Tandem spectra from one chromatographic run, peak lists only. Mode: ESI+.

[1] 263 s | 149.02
m_z = [105.034, 111.044, 121.029, 121.039, 121.101, 131.049, 149.023]
I = [170, 19, 214, 27, 27, 37, 999]

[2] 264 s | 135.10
m_z = [105.070, 107.049, 107.086]
I = [95, 217, 999]

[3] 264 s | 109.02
m_z = [109.065, 109.077, 109.101]
I = [655, 514, 999]

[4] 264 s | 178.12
m_z = [119.049, 150.026, 154.942, 154.969, 160.084, 172.952, 178.122]
I = [296, 37, 56, 24, 16, 106, 999]

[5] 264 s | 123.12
m_z = [100.025, 118.035, 123.117]
I = [999, 233, 260]

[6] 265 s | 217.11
m_z = [101.060, 107.049, 111.044, 129.054, 129.070, 139.149, 143.087, 155.070, 161.096, 173.081, 193.947, 199.095]
I = [96, 57, 719, 100, 67, 42, 55, 958, 66, 999, 242, 85]

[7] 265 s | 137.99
m_z = [114.971, 137.987]
I = [999, 682]

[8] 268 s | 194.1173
m_z = [107.049, 108.961, 130.017, 135.044, 136.112, 141.970, 142.978, 170.973, 194.117]
I = [24, 18, 19, 403, 54, 150, 77, 239, 999]

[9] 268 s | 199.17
m_z = [100.076, 106.992, 111.117, 125.002, 158.003, 181.122, 193.947]
I = [318, 74, 999, 166, 95, 43, 54]

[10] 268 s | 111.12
m_z = [106.004]
I = [999]

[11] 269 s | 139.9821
m_z = [111.968, 116.966, 139.982]
I = [52, 999, 711]

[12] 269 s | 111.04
m_z = [102.956]
I = [999]

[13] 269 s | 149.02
m_z = [103.055, 105.034, 121.029, 121.101, 131.049, 149.023]
I = [8, 140, 184, 19, 27, 999]

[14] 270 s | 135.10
m_z = [105.070, 107.049, 107.086, 109.065]
I = [104, 245, 999, 54]

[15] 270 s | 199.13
m_z = [100.076, 104.876, 106.992, 111.117, 125.002, 150.044, 158.003, 199.131]
I = [480, 46, 187, 999, 209, 45, 171, 768]

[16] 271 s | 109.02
m_z = [101.545, 102.466]
I = [999, 940]

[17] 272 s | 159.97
m_z = [113.964, 131.974, 141.958, 159.969]
I = [999, 218, 114, 44]

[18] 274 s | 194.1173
m_z = [107.050, 108.961, 118.954, 130.017, 135.044, 136.112, 141.970, 142.978, 170.973, 194.117]
I = [42, 16, 17, 39, 390, 48, 156, 60, 234, 999]

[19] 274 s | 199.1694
m_z = [100.076, 111.117, 125.003]
I = [196, 999, 83]

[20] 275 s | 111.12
m_z = [101.025, 102.957, 103.010, 106.005]
I = [639, 788, 632, 999]

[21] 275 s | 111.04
m_z = [111.044, 111.081, 111.092]
I = [504, 999, 279]

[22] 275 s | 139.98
m_z = [111.969, 116.966, 139.982]
I = [55, 999, 680]

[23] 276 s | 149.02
m_z = [105.034, 121.029, 121.101, 131.049, 149.023]
I = [162, 292, 29, 31, 999]

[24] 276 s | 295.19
m_z = [101.024, 121.101, 133.101, 139.112, 161.095, 165.055, 175.111, 179.106, 193.122, 203.106, 221.117, 239.128]
I = [360, 61, 115, 289, 109, 87, 352, 79, 387, 158, 999, 147]

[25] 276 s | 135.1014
m_z = [107.049, 107.086, 130.098]
I = [251, 999, 51]

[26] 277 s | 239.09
m_z = [107.924, 109.101, 131.042, 163.074, 165.054, 192.949, 218.929, 221.117, 239.089]
I = [27, 32, 35, 122, 33, 60, 30, 147, 999]

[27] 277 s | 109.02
m_z = [102.139]
I = [999]

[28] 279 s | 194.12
m_z = [107.049, 108.962, 111.968, 130.017, 135.044, 136.112, 141.970, 142.978, 156.957, 170.973, 188.924, 194.117]
I = [54, 20, 15, 43, 347, 59, 106, 84, 24, 201, 15, 999]

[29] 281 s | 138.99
m_z = [113.964, 115.970, 116.973, 121.029, 121.101, 131.974, 138.986]
I = [480, 999, 395, 710, 252, 79, 655]

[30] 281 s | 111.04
m_z = [111.044, 111.055, 111.081, 111.092]
I = [569, 121, 999, 416]

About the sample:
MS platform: qExactive
Run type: blank
Method: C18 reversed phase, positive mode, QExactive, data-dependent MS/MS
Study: Fermentation Festival Samples GNPS
